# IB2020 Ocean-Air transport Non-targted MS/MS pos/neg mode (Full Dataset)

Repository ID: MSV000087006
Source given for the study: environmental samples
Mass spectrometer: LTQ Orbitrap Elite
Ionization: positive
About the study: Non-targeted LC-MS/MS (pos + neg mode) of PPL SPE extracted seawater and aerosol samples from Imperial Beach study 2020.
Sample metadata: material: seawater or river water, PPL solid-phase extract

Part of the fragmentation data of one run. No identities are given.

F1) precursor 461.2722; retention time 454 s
[460.297, 14] [461.271, 100]

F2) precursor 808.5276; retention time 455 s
[87.043, 2] [89.059, 6] [109.101, 4] [133.085, 6] [135.116, 3] [199.132, 100] [213.148, 23] [225.148, 10] [243.157, 3]

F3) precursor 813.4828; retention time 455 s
[401.211, 1] [589.381, 1] [813.479, 100]

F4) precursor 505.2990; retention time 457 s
[504.330, 19] [505.296, 100]

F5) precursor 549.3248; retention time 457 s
[547.348, 1] [549.323, 100]

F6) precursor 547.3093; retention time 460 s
[331.173, 1] [547.315, 100]

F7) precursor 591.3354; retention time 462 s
[591.332, 100]

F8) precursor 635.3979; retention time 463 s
[635.358, 100]

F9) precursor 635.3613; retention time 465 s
[635.362, 100]

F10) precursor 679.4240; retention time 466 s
[463.248, 100]

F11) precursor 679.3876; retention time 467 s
[679.385, 100]

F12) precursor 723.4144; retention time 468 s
[507.274, 1] [723.411, 100]

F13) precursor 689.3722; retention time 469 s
[689.370, 100]

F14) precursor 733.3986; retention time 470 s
[733.395, 100]

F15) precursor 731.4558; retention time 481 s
[61.022, 1] [96.118, 1] [101.046, 1] [143.122, 1] [152.024, 1] [210.898, 1] [314.905, 1] [357.887, 1] [510.447, 1] [561.089, 1] [731.454, 100]

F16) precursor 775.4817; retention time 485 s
[66.958, 1] [85.006, 1] [91.864, 1] [121.941, 1] [125.000, 1] [157.927, 1] [246.907, 1] [263.705, 1] [327.348, 1] [406.042, 1] [409.757, 1] [438.825, 1] [453.490, 1] [775.479, 100]

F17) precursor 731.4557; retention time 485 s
[730.440, 3] [731.453, 100] [731.566, 3] [731.614, 4]

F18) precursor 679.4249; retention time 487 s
[319.226, 1] [679.422, 100]

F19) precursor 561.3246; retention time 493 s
[419.224, 1] [561.323, 100]

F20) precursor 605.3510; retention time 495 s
[604.400, 14] [605.348, 100]

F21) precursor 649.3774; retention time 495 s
[649.374, 100]

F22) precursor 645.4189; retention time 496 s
[645.416, 100]

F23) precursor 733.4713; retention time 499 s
[733.469, 100]

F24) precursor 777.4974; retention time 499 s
[777.495, 100]

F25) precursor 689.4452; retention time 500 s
[689.442, 100]

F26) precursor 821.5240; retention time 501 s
[171.137, 2] [172.141, 1] [184.073, 1] [507.272, 1] [821.520, 100]

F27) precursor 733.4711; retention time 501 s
[733.468, 100]

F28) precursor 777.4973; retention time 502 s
[777.494, 100] [777.671, 3]

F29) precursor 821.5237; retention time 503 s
[821.520, 100] [821.651, 5] [821.713, 4]

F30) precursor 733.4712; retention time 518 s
[419.224, 1] [544.305, 1] [547.308, 1] [733.468, 100]

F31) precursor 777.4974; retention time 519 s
[184.074, 1] [591.329, 1] [777.494, 100]

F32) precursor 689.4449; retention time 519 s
[589.355, 1] [689.442, 100]

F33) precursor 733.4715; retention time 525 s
[733.469, 100] [733.631, 3]

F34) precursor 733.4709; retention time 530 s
[733.469, 100]

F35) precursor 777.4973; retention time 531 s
[104.106, 1] [184.073, 2] [367.897, 1] [479.240, 1] [777.495, 100]

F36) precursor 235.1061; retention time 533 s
[111.053, 18] [151.039, 46] [152.042, 1] [235.106, 100]

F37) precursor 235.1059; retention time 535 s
[111.053, 16] [151.039, 42] [235.106, 100]

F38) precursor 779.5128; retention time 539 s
[57.027, 3] [62.953, 2] [66.078, 2] [68.089, 2] [76.884, 2] [187.860, 3] [193.154, 2] [327.038, 3] [458.250, 3] [779.510, 100]

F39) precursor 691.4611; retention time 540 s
[690.449, 6] [691.458, 100]

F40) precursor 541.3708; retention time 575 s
[261.130, 1] [541.369, 100]

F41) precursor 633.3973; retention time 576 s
[56.023, 5] [61.966, 6] [78.040, 5] [200.883, 6] [408.236, 5] [617.384, 100]

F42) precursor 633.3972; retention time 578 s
[59.954, 32] [89.060, 41] [95.958, 31] [122.842, 32] [125.000, 100] [125.877, 37] [171.976, 37] [186.014, 36] [279.877, 35] [306.897, 34] [527.706, 31] [585.887, 33] [617.376, 88]

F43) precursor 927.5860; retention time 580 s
[927.583, 100] [927.746, 3] [927.813, 3]

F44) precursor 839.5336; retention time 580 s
[839.531, 100] [839.665, 4] [839.730, 4]

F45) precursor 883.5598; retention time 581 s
[89.059, 1] [103.847, 1] [104.081, 1] [109.101, 1] [182.835, 1] [307.263, 2] [334.168, 1] [883.556, 100]

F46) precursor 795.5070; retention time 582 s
[795.505, 100] [795.630, 3] [795.687, 3]

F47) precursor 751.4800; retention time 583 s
[751.478, 100] [751.646, 3]

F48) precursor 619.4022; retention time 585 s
[619.400, 100] [619.487, 3]

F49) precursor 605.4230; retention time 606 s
[604.411, 13] [605.421, 100] [605.543, 3]

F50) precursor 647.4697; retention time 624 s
[647.468, 100]

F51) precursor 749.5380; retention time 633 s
[749.535, 100] [749.651, 3] [749.703, 3]

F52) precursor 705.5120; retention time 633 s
[705.509, 100] [705.616, 3] [705.663, 3]

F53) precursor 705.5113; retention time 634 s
[705.509, 100] [705.614, 3] [705.662, 3]

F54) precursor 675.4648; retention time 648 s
[675.499, 100]

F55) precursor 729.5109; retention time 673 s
[227.200, 1] [729.509, 100]

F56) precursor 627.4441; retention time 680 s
[483.327, 1] [627.442, 100]

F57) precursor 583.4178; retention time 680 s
[583.416, 100]

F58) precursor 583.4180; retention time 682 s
[583.416, 100]

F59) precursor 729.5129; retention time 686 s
[529.331, 1] [729.509, 100]

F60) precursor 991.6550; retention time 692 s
[990.675, 34] [991.651, 100]

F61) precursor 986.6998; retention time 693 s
[227.200, 100] [285.205, 17]

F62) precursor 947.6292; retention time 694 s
[67.944, 1] [125.877, 1] [128.936, 1] [216.085, 1] [245.765, 1] [333.283, 1] [366.829, 1] [429.679, 1] [448.163, 1] [457.272, 1] [467.498, 1] [501.299, 2] [904.209, 1] [947.624, 100]

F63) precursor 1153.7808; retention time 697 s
[58.919, 5] [64.014, 5] [140.827, 6] [198.159, 5] [226.881, 5] [227.201, 9] [309.277, 6] [393.256, 5] [404.498, 5] [511.779, 5] [569.410, 6] [693.154, 5] [695.721, 6] [1153.772, 100]

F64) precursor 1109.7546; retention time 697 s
[194.226, 5] [250.777, 5] [269.102, 6] [316.844, 5] [337.675, 5] [342.103, 6] [482.709, 5] [646.964, 6] [739.355, 5] [927.682, 6] [1021.260, 6] [1068.699, 9] [1069.710, 9] [1109.749, 100]

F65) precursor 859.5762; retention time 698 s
[64.928, 3] [66.955, 3] [67.968, 4] [91.974, 5] [96.896, 4] [105.878, 3] [114.859, 4] [115.115, 4] [187.810, 4] [196.057, 4] [414.323, 4] [526.616, 4] [859.573, 100]

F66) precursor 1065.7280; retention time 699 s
[1065.722, 100] [1065.916, 5] [1066.005, 5]

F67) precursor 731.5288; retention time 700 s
[731.526, 100]

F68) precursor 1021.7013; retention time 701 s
[1021.697, 100] [1021.881, 4] [1021.962, 4]

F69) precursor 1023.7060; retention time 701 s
[1021.697, 100] [1021.879, 5] [1021.962, 5] [1023.703, 62]

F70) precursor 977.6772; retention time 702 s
[977.673, 100] [977.850, 3] [977.922, 3]

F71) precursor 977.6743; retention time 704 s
[65.969, 1] [99.103, 1] [133.826, 1] [235.171, 1] [274.941, 1] [318.096, 1] [403.702, 1] [416.811, 1] [516.575, 1] [550.643, 1] [646.790, 1] [860.979, 1] [876.214, 1] [977.671, 100]

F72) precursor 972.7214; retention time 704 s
[51.004, 7] [69.947, 7] [195.250, 7] [199.062, 7] [227.200, 100] [301.920, 7] [383.024, 7] [525.802, 8] [536.402, 7] [794.757, 7] [901.385, 7] [936.638, 23] [937.640, 16] [961.030, 7]

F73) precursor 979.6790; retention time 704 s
[977.671, 100] [977.840, 4] [977.920, 4] [979.676, 75]

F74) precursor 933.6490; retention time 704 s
[933.645, 100] [933.879, 3]

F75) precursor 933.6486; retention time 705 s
[933.645, 100] [933.879, 3]

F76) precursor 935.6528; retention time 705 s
[933.645, 100] [933.803, 4] [933.878, 4] [935.651, 63]

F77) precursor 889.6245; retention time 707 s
[889.620, 100] [889.771, 3] [889.837, 3]

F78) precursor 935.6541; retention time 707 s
[934.648, 100] [934.882, 3] [935.651, 42]

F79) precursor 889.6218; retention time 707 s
[889.619, 100] [889.768, 3] [889.836, 3]

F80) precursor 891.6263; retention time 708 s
[889.620, 100] [889.768, 3] [889.836, 3] [891.625, 72]

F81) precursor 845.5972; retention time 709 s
[845.593, 100]

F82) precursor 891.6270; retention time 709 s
[890.622, 100] [890.774, 4] [890.839, 3] [891.624, 62] [891.779, 2] [891.841, 2]

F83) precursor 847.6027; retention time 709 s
[845.593, 100] [847.598, 74]

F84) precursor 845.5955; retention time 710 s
[845.593, 100]

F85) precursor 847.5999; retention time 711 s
[845.592, 100] [847.598, 76]

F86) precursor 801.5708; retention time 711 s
[801.567, 100] [801.694, 3] [801.753, 3]

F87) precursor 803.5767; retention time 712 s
[801.568, 100] [803.573, 86]

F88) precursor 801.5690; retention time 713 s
[801.567, 100]

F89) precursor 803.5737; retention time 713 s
[801.567, 100] [801.693, 3] [803.572, 88]

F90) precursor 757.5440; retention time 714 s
[557.366, 1] [757.541, 100]

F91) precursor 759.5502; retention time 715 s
[757.541, 65] [759.547, 100]
